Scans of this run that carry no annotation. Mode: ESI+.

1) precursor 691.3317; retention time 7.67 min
strong (>30%): 239.1628 337.2116 571.5981 572.6045 611.6619
medium (5-30%): 164.1265 195.1183 199.1274 232.2034 235.2812 237.2238 295.3221 338.7905 391.3980 444.4575 565.5562 587.6038 589.6121 590.6201 612.6075 612.6721 689.7354

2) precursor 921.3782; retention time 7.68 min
strong (>30%): 105.0993 177.2011 377.4306 378.4359 545.5743 599.6589 678.4063 799.8853 918.0550 919.0477
medium (5-30%): 111.1136 178.2042 322.1329 345.3481 399.4239 477.5524 566.3261 658.3945 679.4038 790.4818 791.4863 800.8852

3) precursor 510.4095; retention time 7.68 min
strong (>30%): 493.7211 494.7233
medium (5-30%): 133.1695 177.2221 221.2790 239.3008 283.3525 449.6696 495.7242
weak (<5%): 112.1511 130.0683 134.1716 161.0817 163.1734 178.9690 181.2055 196.2457 222.2828 247.2444 450.6657 486.1247 507.7559

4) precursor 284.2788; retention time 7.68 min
strong (>30%): 101.1242 121.1386 129.1514 145.1525 201.2221 246.0793 266.0974

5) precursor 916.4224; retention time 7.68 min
strong (>30%): 105.0987 177.2015 377.4321
medium (5-30%): 111.1132 123.1204 201.2378 378.4352 545.5791 577.6646 578.6685 599.6581 799.9050 900.0047
weak (<5%): 178.2060 183.2158 255.3189 365.3550 379.4549 546.5806 705.7946 777.8953 778.8979

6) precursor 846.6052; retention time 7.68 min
strong (>30%): 116.1521 117.1595 150.0378 171.2078 207.0413 209.0551 226.1795 240.1381 241.2025 247.1694 262.2636 331.9047 361.1416 365.3599 471.6600 504.6639 509.6578 520.3134 532.6662 599.8194 686.8510 830.1518

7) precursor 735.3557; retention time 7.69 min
strong (>30%): 239.2451 265.2675 337.3173 374.1407 615.8310 616.8401 634.8638
medium (5-30%): 177.2226 223.2714 243.2702 261.2790 293.3239 338.3111 341.4066 361.4327 379.4604 387.4361 397.4232 473.7052 656.9222 695.4833 733.1503

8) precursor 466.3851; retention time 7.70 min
strong (>30%): 133.1248 449.5248 450.5304
medium (5-30%): 151.1397 177.1672 195.1804 239.2216 240.2292 361.4421 365.2490 405.4812 451.5301
weak (<5%): 81.9707 134.1323 141.1283 171.1861 173.1534 192.1662 198.2027 221.2017 266.3249 341.3188

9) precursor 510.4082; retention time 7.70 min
strong (>30%): 283.2651 493.5652
medium (5-30%): 91.0865 133.1253 135.1537 174.1518 177.1651 178.1819 184.0854 193.1791 194.1698 216.1908 219.2039 221.2157 223.2469 239.2220 263.2865 284.2607 324.3841 337.2084 451.4546 494.5584

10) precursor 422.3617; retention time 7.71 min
strong (>30%): 195.1218 405.3559
medium (5-30%): 133.0846 177.1104 255.2701 299.2919 406.3585
weak (<5%): 107.0670 134.0873 211.2409 317.3040 340.2855 407.3593

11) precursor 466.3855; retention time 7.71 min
strong (>30%): 239.1485 449.3809 450.3830
medium (5-30%): 111.0743 127.1503 133.0832 134.0910 136.1204 144.1069 160.9900 177.1092 195.1225 210.0654 211.0983 225.9948 256.1930 299.2893 343.3139 403.1808 404.1785 406.3604 451.3867

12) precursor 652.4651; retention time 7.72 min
strong (>30%): 337.1037
medium (5-30%): 149.1334 309.2772 310.2785 338.1048 635.4659
weak (<5%): 97.0633 105.0666 116.0530 135.0994 223.1465 295.9844 300.9442 319.1676 353.3054 365.2777 371.2295 442.3644 455.3099 468.3711 598.1171 611.4748

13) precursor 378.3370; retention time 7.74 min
strong (>30%): 133.0853 151.0951 361.3290
medium (5-30%): 134.0820 135.0868 152.0976 155.1770 299.2898 337.1038 357.1870 362.3315
weak (<5%): 98.9804 108.0898 113.1312 128.9861 141.1602 153.1018 179.0126 202.1619 211.2390 283.0989 361.7596

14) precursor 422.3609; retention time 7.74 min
strong (>30%): 195.1206 405.3549 406.3600
medium (5-30%): 131.0809 133.0838 136.0715 139.0493 141.1152 149.0216 151.0967 171.1377 173.0801 177.1113 205.1980 211.2421 329.2406 339.2838 340.2894 344.3175 365.1314 405.2993 407.3656

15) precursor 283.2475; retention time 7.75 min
strong (>30%): 109.0988 139.1111 149.1303 153.1258 163.1460 167.1402 195.1746 247.2390 265.2516
medium (5-30%): 95.0844 97.0626 97.1000 107.0845 111.0777 121.1003 135.1158 177.1617 181.1561 191.1768 209.1893 248.2435 266.2552

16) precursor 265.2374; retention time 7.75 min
strong (>30%): 121.0996 135.1138 163.1483 247.2410 248.2428
medium (5-30%): 95.0882 97.0966 100.0434 109.1024 115.0569 137.1327 149.1280 151.1470 165.1764 167.1438 172.9048 189.0940 212.1450 219.2107 228.1665 249.1390 249.2489

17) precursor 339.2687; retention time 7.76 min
strong (>30%): 337.1027

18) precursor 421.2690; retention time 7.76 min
strong (>30%): 195.1213 339.2816 340.2901
medium (5-30%): 116.0496 127.1478 150.0256 156.9789 157.0885 171.1339 172.1136 175.1183 179.1775 196.1242 337.2942 339.1891 341.2870 374.1959 383.3256 402.3373 405.3604 406.3544 419.2368

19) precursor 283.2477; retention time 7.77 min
strong (>30%): 111.0787 121.1007 125.0933 135.1155 139.1099 149.1306 153.1254 163.1464 167.1418 177.1624 191.1778 247.2406 265.2503
medium (5-30%): 95.0839 97.0980 107.0844 109.0998 123.1141 195.1724 223.2050 248.2419 266.2548

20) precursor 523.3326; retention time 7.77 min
strong (>30%): 309.2804 521.3474 521.4082
medium (5-30%): 107.0833 115.0504 145.0975 164.0310 197.1222 243.1780 251.1262 301.1767 310.2798 314.2700 381.2223 425.3461 439.3391 469.3775 485.2547 489.3558 507.4192 520.4702 521.2132

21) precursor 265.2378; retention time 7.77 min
strong (>30%): 109.0982 247.2400
medium (5-30%): 95.0852 97.0633 98.9843 113.0935 121.0983 123.1151 125.0958 125.1247 127.1096 128.1181 135.1171 137.1278 149.1343 153.1206 155.1408 163.1479 165.1609 205.1949 205.8704 248.2381

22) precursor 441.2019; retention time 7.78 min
strong (>30%): 121.0990 439.3369 439.4349
medium (5-30%): 95.0794 105.0684 107.0484 109.0987 117.0895 131.0807 135.1152 143.0204 146.0944 151.0946 157.0560 187.0952 207.2162 209.1238 245.1476 313.2695 339.2173 421.3493 423.3584

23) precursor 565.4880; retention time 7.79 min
strong (>30%): 265.2500 283.2599
medium (5-30%): 97.0612 107.0854 139.1097 141.1624 163.1478 167.1436 169.1943 171.1364 181.1554 185.1512 191.1775 209.1909 227.1956 247.2408 266.2542 284.2629 327.1995 529.4923 547.5050 548.5012

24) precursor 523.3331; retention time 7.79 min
strong (>30%): 521.3442
medium (5-30%): 97.1004 109.1008 127.0716 130.0925 184.8963 201.1680 229.1285 246.1427 257.2387 267.1171 299.2595 309.2762 315.2809 324.2665 365.1339 479.3928 480.3906 481.3219 507.4432 520.4554 521.2163

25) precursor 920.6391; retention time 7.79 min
strong (>30%): 105.0318 177.0521 189.1650 247.9317 250.9102 251.2365 259.9261 321.9292 373.0852 433.9675 453.9479 478.2320 523.3597 565.9684 579.3732 657.9587 677.9729 684.8228 789.9866
medium (5-30%): 177.1131 319.9264 414.4282

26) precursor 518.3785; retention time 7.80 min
strong (>30%): 227.1258 245.1361 313.2716 483.3660
medium (5-30%): 95.0828 125.0910 143.0163 163.0243 228.1296 243.1208 246.1396 314.2740 331.2875 337.1006 477.3265 481.3515 482.3507 484.3669
weak (<5%): 177.0859 229.1375 329.2122 463.3539

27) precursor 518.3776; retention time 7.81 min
strong (>30%): 227.1261 245.1362 313.2714 481.3489 483.3661
medium (5-30%): 125.0915 143.0136 189.1118 228.1291 243.1195 246.1385 314.2737 329.2169 330.2062 482.3555 484.3697 516.3467
weak (<5%): 107.9678 188.0974 241.1794 331.2852 515.3631

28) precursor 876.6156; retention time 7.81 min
strong (>30%): 100.0872 133.0836 135.0784 153.0875 170.8275 221.1356 245.0782 247.0972 300.0718 307.1530 338.0980 365.1366 399.2703 413.3807 463.3497 483.3991 523.3664 579.4087 603.3645 859.6176 860.6286 872.9032

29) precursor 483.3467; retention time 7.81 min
strong (>30%): 480.3954 481.3602
medium (5-30%): 97.1004 107.0855 111.0427 129.0651 141.1159 175.1447 177.1633 209.1182 224.1720 225.1076 228.0344 268.2553 285.8518 321.2056 322.2755 356.2258 436.3773 445.3476 463.3711 481.1583

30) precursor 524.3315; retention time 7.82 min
strong (>30%): 521.3426 522.3472
medium (5-30%): 109.1008 119.0829 164.1126 177.1104 178.1066 199.1456 209.1498 232.1721 237.2282 257.2426 299.1988 299.2630 312.2855 314.2244 369.2932 480.3980 489.3536 507.4224 522.2169 522.2805

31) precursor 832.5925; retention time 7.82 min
strong (>30%): 133.0835 141.1639 171.0979 177.1062 313.3053 337.1009 483.3746 521.3400 523.3563 815.6038 816.6148
medium (5-30%): 143.1085 155.1757 169.0625 246.1387 309.1865 365.2734 418.2458 483.3084 500.3607 817.0709 830.5594

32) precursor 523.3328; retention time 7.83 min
strong (>30%): 521.3428
medium (5-30%): 123.0872 130.0722 145.1013 162.1219 187.1496 189.1022 229.1271 242.8466 288.0882 309.2730 310.2866 317.2060 330.2478 331.2624 333.3006 425.3136 436.3441 485.3705 489.3581 507.4285 513.1472

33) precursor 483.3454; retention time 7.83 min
strong (>30%): 95.0837 171.0991 189.1132 227.1247 228.1329 239.2371 240.1493 240.2387 481.3618
medium (5-30%): 124.1194 135.0784 261.0847 268.9657 281.1925 287.2807 299.2527 362.1491 441.2927 445.3597 446.3740 463.3490 468.3232

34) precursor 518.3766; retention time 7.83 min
strong (>30%): 227.1260 245.1362 313.2709 483.3657 484.3704
medium (5-30%): 97.1020 125.0951 228.1291 246.1389 314.2767 329.2141 481.3516 485.3778
weak (<5%): 107.0820 143.0137 144.0185 171.0974 229.1306 243.1145 244.1233 338.7051 482.3546

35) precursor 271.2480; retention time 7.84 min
strong (>30%): 84.0585 95.0828 103.0740 109.0995 117.0875 123.1172 125.0952 135.1140 137.1328 139.1137 149.1294 153.1255 163.1501 177.1601 181.1557 185.1562 201.1796 233.2224 235.2430 253.2477
medium (5-30%): 209.1880 251.2343

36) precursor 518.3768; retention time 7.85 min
strong (>30%): 227.1257 245.1350 483.3664
medium (5-30%): 125.0926 143.0153 153.0901 180.0357 181.0535 189.1104 228.1310 246.1357 261.1109 263.2321 279.2685 297.2273 309.2738 313.2709 314.3199 329.2177 330.2206 482.3633 484.3712

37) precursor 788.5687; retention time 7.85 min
strong (>30%): 133.0827 771.5818 772.5849
medium (5-30%): 105.0294 141.1626 155.1238 161.1187 177.1100 184.8857 213.1658 221.1403 247.0600 269.2780 309.1858 313.3088 365.1419 397.2370 411.1125 415.3625 547.3266 773.5897 782.7282

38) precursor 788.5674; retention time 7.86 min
strong (>30%): 771.5837
medium (5-30%): 117.0898 121.0993 133.0854 177.1100 191.1476 203.1160 221.1394 337.1037 339.1193 350.3110 358.3346 365.1348 366.1275 425.3371 445.3006 449.3314 727.5568 772.5916 773.5859 786.5123 786.5502

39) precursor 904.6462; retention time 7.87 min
strong (>30%): 91.0539 111.0806 117.0914 148.0574 161.0102 173.1554 231.1912 233.1764 289.2343 321.1491 337.1013 338.1241 347.2812 359.2196 407.2824 423.3648 427.3340 495.3662 529.3477 571.3852 708.3419 859.5282

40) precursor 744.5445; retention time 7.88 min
strong (>30%): 727.5553 728.5569
medium (5-30%): 131.0658 133.0840 177.1114 221.1343 265.1635 313.3088 314.3121 337.1000 357.3326 358.3375 365.1375 371.2255 401.3489 441.2798 503.2960 517.2000 595.4774 640.4929 729.5573
weak (<5%): 223.1494

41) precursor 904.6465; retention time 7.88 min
strong (>30%): 115.1111 173.1524 231.1944 289.2383 307.2436 495.3718 579.4525 887.6606 888.6677
medium (5-30%): 149.0387 185.0669 209.1213 215.1588 232.1967 300.0825 329.1651 405.3128 423.3359 565.3208 611.3124 631.4230 829.6452

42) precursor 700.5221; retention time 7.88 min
strong (>30%): 163.0738 221.1353 313.3089 337.1059 343.1522 683.5291
medium (5-30%): 113.0590 117.0919 127.0762 133.0820 175.0949 177.1114 255.1343 299.0707 309.1900 314.3058 365.1360 367.2600 384.9294 529.2854 684.5266 697.1366

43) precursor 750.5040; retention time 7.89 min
strong (>30%): 159.1161 241.0408 337.1016 365.1369 729.5468 729.5699 746.5927
medium (5-30%): 133.0918 151.1212 205.0700 209.0120 227.1251 233.1793 239.1247 239.1493 270.2227 274.1951 353.1820 405.3001 449.3334 731.5195 748.5351

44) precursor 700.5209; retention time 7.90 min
strong (>30%): 683.5280 684.5315
medium (5-30%): 111.1140 133.0852 163.0748 177.1117 221.1360 265.1571 269.2824 309.1883 313.3063 337.1001 357.3344 459.2791 551.4471 665.5119 685.5389
weak (<5%): 127.1434 178.1146 355.2209 441.2654 595.4778

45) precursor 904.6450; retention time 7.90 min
strong (>30%): 111.0784 117.0875 173.1496 231.1941 250.2481 262.8191 281.1253 291.2148 321.2057 347.2718 350.2621 351.2302 366.1441 407.2995 464.2875 485.3524 589.4107 707.4258 729.7507 746.2020 887.6686 888.6805

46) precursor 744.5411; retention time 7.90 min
strong (>30%): 133.0825 149.0507 173.0958 173.1515 177.1078 200.1008 200.1514 259.2024 269.1451 313.2750 324.8971 330.8768 337.1179 352.1586 383.2263 396.3677 405.1677 503.3250 515.3171 683.5334 727.5566 728.5610

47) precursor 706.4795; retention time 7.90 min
strong (>30%): 365.1337 366.1391
medium (5-30%): 105.0339 137.0962 337.0976 685.5496 702.5615 703.5652
weak (<5%): 97.1004 171.1031 172.1111 184.8883 197.0777 261.1200 298.2321 367.1275 391.2701 393.1917 463.7822 524.4092 619.4942 686.5518

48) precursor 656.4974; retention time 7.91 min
strong (>30%): 639.5029 640.5103
medium (5-30%): 117.0904 133.0858 177.1087 221.1352 239.1552 265.1611 309.2794 313.3074 337.1008 357.3383 358.3419 372.2257 415.2524 595.4962 596.4863 641.5038
weak (<5%): 111.1203 222.1435 270.2813 293.2097

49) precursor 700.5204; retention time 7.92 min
strong (>30%): 133.0840 337.1031 357.3320 683.5295 684.5410
medium (5-30%): 109.1009 163.0747 177.1121 215.1237 221.1401 222.1436 245.1417 283.2596 309.1887 314.3105 343.1554 381.2790 415.2481 437.3708 459.2780 551.4334 685.5397

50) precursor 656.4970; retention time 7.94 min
strong (>30%): 639.5029 640.5067
medium (5-30%): 133.0851 177.1105 221.1359 265.1620 309.1891 313.3056 353.2158 357.3353 415.2519 641.5068
weak (<5%): 117.0873 225.2577 269.2803 327.2036 371.2196 416.2572 551.4590

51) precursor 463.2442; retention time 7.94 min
strong (>30%): 383.3121
medium (5-30%): 115.1124 241.1600 363.3397 384.3114 429.3746
weak (<5%): 109.0968 149.0190 151.0967 154.1250 160.0780 197.0723 201.1569 206.9877 213.1338 217.9499 253.2166 271.1942 318.3085 361.3265 362.3310 365.2091

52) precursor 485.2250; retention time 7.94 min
strong (>30%): 94.0741 95.0466 97.0613 109.0615 141.1136 142.9372 155.0619 163.0727 180.9866 195.1037 212.0612 216.1105 257.1484 263.2352 271.2663 323.2831 386.3348 395.4304 465.2675 467.4420 482.3677 483.3721

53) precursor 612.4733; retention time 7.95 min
strong (>30%): 595.4766 596.4794
medium (5-30%): 133.0846 177.1109 221.1356 265.1640 313.3082 357.3345 371.2258 597.4791
weak (<5%): 269.2809 309.1848 314.3120 327.1968 507.4245

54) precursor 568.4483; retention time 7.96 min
strong (>30%): 551.4513 552.4550
medium (5-30%): 133.0857 177.1084 221.1376 265.1654 313.3103 327.2003 357.3346 553.4556
weak (<5%): 178.1201 225.2600 269.2828 283.1660 314.3131 328.2010 358.3357 365.1352 507.4223

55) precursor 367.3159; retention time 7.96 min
strong (>30%): 365.1333
medium (5-30%): 105.0688 128.0620 133.0988 145.1015 159.1145 173.1317 259.2378
weak (<5%): 107.0863 125.1332 131.0860 147.1152 274.2576 333.3191

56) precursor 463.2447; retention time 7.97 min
strong (>30%): 383.3105
medium (5-30%): 134.1052 169.1971 177.1079 191.0678 193.1124 237.1121 241.1606 243.1753 280.9556 327.1913 336.3276 337.1067 341.2900 355.0601 361.3268 363.3331 381.6908 384.3128 422.1341 429.3459
weak (<5%): 230.9199

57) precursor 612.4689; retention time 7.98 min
strong (>30%): 595.4755 596.4775
medium (5-30%): 118.0923 126.0653 131.0752 134.0891 177.1096 191.1339 221.1331 225.2572 263.2419 266.1605 285.0160 313.3104 337.1129 341.0956 357.3344 371.2266 414.9149 572.5341 597.4799 609.4129

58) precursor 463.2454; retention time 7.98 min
strong (>30%): 383.3121
medium (5-30%): 93.0703 107.0815 121.0643 135.1133 165.1231 191.1201 194.1527 207.0994 212.2496 220.0449 241.1588 285.2610 297.2119 308.2727 308.9084 384.3134 385.3159 388.2406 412.3594 429.3462 444.3258

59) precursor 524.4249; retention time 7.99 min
strong (>30%): 507.4243
medium (5-30%): 133.0847 177.1108 283.1744 313.3080 508.4282 509.4288
weak (<5%): 221.1361 284.1753 357.3336

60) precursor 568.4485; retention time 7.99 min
strong (>30%): 551.4500 552.4528
medium (5-30%): 133.0841 177.1110 221.1381 313.3086 327.2002 357.3331 553.4557
weak (<5%): 265.1649 269.2820 283.1737 314.3119

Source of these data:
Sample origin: Homo sapiens
Instrument: maXis
Preparation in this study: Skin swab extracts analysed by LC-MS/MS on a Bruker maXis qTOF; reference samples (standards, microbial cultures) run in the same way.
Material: skin swab
Dataset: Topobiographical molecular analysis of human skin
